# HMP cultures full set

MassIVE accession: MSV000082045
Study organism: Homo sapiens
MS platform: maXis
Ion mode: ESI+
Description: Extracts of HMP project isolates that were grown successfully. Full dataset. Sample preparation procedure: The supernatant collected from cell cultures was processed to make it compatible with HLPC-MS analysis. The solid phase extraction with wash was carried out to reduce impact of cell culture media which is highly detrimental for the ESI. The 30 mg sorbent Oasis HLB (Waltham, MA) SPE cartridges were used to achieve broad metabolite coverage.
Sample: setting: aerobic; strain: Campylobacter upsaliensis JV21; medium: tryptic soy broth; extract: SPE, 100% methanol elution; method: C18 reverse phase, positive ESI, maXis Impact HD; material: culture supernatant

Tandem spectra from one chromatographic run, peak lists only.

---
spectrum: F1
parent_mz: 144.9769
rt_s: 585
MZ: [85.033, 121.960, 122.969, 123.959, 131.952, 133.951, 144.978]
y: [20, 999, 23, 149, 82, 32, 195]

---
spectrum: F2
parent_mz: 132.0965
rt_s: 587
MZ: [85.918, 86.089, 87.997, 97.003, 106.008, 110.008, 115.957, 121.959, 129.963, 132.098]
y: [52, 999, 143, 248, 91, 113, 252, 139, 96, 404]

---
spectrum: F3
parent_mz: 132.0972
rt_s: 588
MZ: [86.090, 87.083, 87.935, 88.995, 101.996, 121.015, 121.961, 132.097]
y: [999, 95, 57, 86, 79, 120, 133, 244]

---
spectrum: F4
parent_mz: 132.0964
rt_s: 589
MZ: [86.089, 87.036, 87.092, 88.002, 106.008, 109.008, 115.959, 121.958, 121.976, 132.098]
y: [999, 65, 109, 58, 143, 102, 85, 102, 65, 370]

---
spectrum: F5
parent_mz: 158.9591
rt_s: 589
MZ: [90.969, 108.980]
y: [999, 166]

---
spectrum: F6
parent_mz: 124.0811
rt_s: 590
MZ: [79.044, 83.051, 105.052, 106.038, 106.067, 124.082]
y: [22, 27, 23, 19, 20, 999]

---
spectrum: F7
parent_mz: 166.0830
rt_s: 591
MZ: [79.047, 81.038, 83.052, 103.044, 107.038, 109.003, 120.074, 121.079, 121.093, 124.081, 125.071, 131.046, 139.044, 149.053, 149.077, 151.093]
y: [34, 43, 48, 49, 50, 27, 999, 80, 41, 246, 31, 28, 23, 78, 21, 37]

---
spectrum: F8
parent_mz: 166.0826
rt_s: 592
MZ: [96.916, 103.046, 120.074, 121.081, 122.075, 124.087, 125.080, 126.066, 132.050, 149.056, 149.080, 166.080]
y: [38, 129, 999, 62, 68, 104, 62, 55, 47, 85, 51, 248]

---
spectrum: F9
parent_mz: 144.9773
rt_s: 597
MZ: [121.960, 122.963, 123.959, 131.956, 133.955, 144.977]
y: [999, 21, 138, 112, 28, 258]

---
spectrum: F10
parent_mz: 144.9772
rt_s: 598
MZ: [121.960, 123.958, 131.956, 133.956, 144.978]
y: [999, 124, 110, 20, 182]

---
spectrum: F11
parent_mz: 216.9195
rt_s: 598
MZ: [80.939, 90.970, 108.046, 119.077, 148.923, 159.096, 160.113, 177.099, 215.261]
y: [999, 194, 133, 99, 52, 128, 104, 76, 151]

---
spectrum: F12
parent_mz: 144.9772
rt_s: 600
MZ: [121.960, 123.958, 131.956, 133.955, 144.977]
y: [999, 164, 140, 30, 199]
